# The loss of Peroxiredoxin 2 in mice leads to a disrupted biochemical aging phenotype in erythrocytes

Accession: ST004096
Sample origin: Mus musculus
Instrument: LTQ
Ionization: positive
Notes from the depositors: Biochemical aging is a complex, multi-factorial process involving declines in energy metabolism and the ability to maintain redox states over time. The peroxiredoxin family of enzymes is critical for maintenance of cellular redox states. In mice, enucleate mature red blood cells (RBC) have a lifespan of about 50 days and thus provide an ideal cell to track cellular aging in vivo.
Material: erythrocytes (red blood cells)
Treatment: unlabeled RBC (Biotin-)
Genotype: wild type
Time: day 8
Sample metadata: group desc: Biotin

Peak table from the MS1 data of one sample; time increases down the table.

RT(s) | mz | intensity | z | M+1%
39 | 589.9 | 2.1e4 | - | -
39 | 752.5 | 2.1e4 | - | -
39 | 400.9 | 2.1e4 | - | -
39 | 704.5 | 2.1e4 | - | -
39 | 265.0 | 2.1e4 | - | -
39 | 636.5 | 2.0e4 | - | -
39 | 239.1 | 2.0e4 | - | -
39 | 528.7 | 1.9e4 | - | -
39 | 634.6 | 1.9e4 | 1 | 63
39 | 552.7 | 1.8e4 | 1 | 51
39 | 348.9 | 1.8e4 | - | -
39 | 280.9 | 1.8e4 | - | -
39 | 809.3 | 1.8e4 | 1 | 39
39 | 668.6 | 1.7e4 | - | -
39 | 332.9 | 1.7e4 | - | -
39 | 736.4 | 1.7e4 | 1 | 51
39 | 901.6 | 1.6e4 | - | -
39 | 247.2 | 1.6e4 | - | -
39 | 706.6 | 1.6e4 | - | -
39 | 858.5 | 1.6e4 | 1 | 86
39 | 606.6 | 1.6e4 | - | -
39 | 776.4 | 1.5e4 | 1 | 64
39 | 778.6 | 1.5e4 | - | -
39 | 740.5 | 1.4e4 | - | -
39 | 695.5 | 1.3e4 | - | -
39 | 502.5 | 1.3e4 | - | -
39 | 617.8 | 1.3e4 | - | -
39 | 387.0 | 1.2e4 | - | -
39 | 651.6 | 1.2e4 | - | -
39 | 536.8 | 1.2e4 | - | -
39 | 531.8 | 1.2e4 | - | -
39 | 742.4 | 1.1e4 | - | -
39 | 301.2 | 1.1e4 | - | -
39 | 569.6 | 1.1e4 | - | -
39 | 624.0 | 1.1e4 | - | -
39 | 520.8 | 1.1e4 | - | -
39 | 605.9 | 1.0e4 | - | -
39 | 622.6 | 9.9e3 | - | -
39 | 584.8 | 9.8e3 | - | -
39 | 602.8 | 9.2e3 | - | -
39 | 621.4 | 9.1e3 | - | -
39 | 576.6 | 8.2e3 | - | -
39 | 571.7 | 8.0e3 | - | -
39 | 641.5 | 7.9e3 | - | -
39 | 703.9 | 7.5e3 | - | -
39 | 156.1 | 5.9e4 | - | -
39 | 399.0 | 5.8e4 | - | -
39 | 166.0 | 5.1e4 | - | -
39 | 128.1 | 5.0e4 | - | -
39 | 246.2 | 4.8e4 | - | -
39 | 219.1 | 4.7e4 | - | -
39 | 197.1 | 4.4e4 | - | -
39 | 143.1 | 4.2e4 | - | -
39 | 203.1 | 4.0e4 | - | -
39 | 249.0 | 3.3e4 | - | -
39 | 155.0 | 3.2e4 | - | -
39 | 136.1 | 3.2e4 | - | -
39 | 252.1 | 2.9e4 | - | -
39 | 223.1 | 2.2e4 | - | -
39 | 302.0 | 2.1e4 | - | -
39 | 538.7 | 2.0e4 | - | -
39 | 503.7 | 1.8e4 | - | -
39 | 113.0 | 1.8e4 | - | -
39 | 178.1 | 1.8e4 | - | -
39 | 165.1 | 1.7e4 | - | -
39 | 233.0 | 1.6e4 | - | -
39 | 393.9 | 1.6e4 | - | -
39 | 372.0 | 1.5e4 | - | -
39 | 218.0 | 1.5e4 | - | -
39 | 161.1 | 1.4e4 | - | -
39 | 378.0 | 1.4e4 | - | -
39 | 591.0 | 1.4e4 | 1 | 59
39 | 316.9 | 1.4e4 | - | -
39 | 332.2 | 1.3e4 | - | -
39 | 524.7 | 1.3e4 | - | -
39 | 272.0 | 1.3e4 | - | -
39 | 384.5 | 1.2e4 | - | -
39 | 385.9 | 1.2e4 | - | -
39 | 402.8 | 1.2e4 | - | -
39 | 460.9 | 1.2e4 | - | -
39 | 675.6 | 1.2e4 | - | -
39 | 592.8 | 1.1e4 | - | -
39 | 469.9 | 1.1e4 | - | -
39 | 492.7 | 1.0e4 | - | -
39 | 403.8 | 1.0e4 | - | -
39 | 241.1 | 9.9e3 | - | -
39 | 306.2 | 9.9e3 | - | -
39 | 222.1 | 9.7e3 | - | -
39 | 319.1 | 9.3e3 | - | -
39 | 351.1 | 9.0e3 | - | -
39 | 405.5 | 8.1e3 | - | -
39 | 320.0 | 7.8e3 | - | -
39 | 491.6 | 7.6e3 | - | -
39 | 292.0 | 7.6e3 | - | -
39 | 725.6 | 7.6e3 | - | -
39 | 466.6 | 7.4e3 | - | -
40 | 164.1 | 5.8e4 | - | -
40 | 121.1 | 4.2e4 | - | -
40 | 186.1 | 3.7e4 | - | -
40 | 231.0 | 2.5e4 | - | -
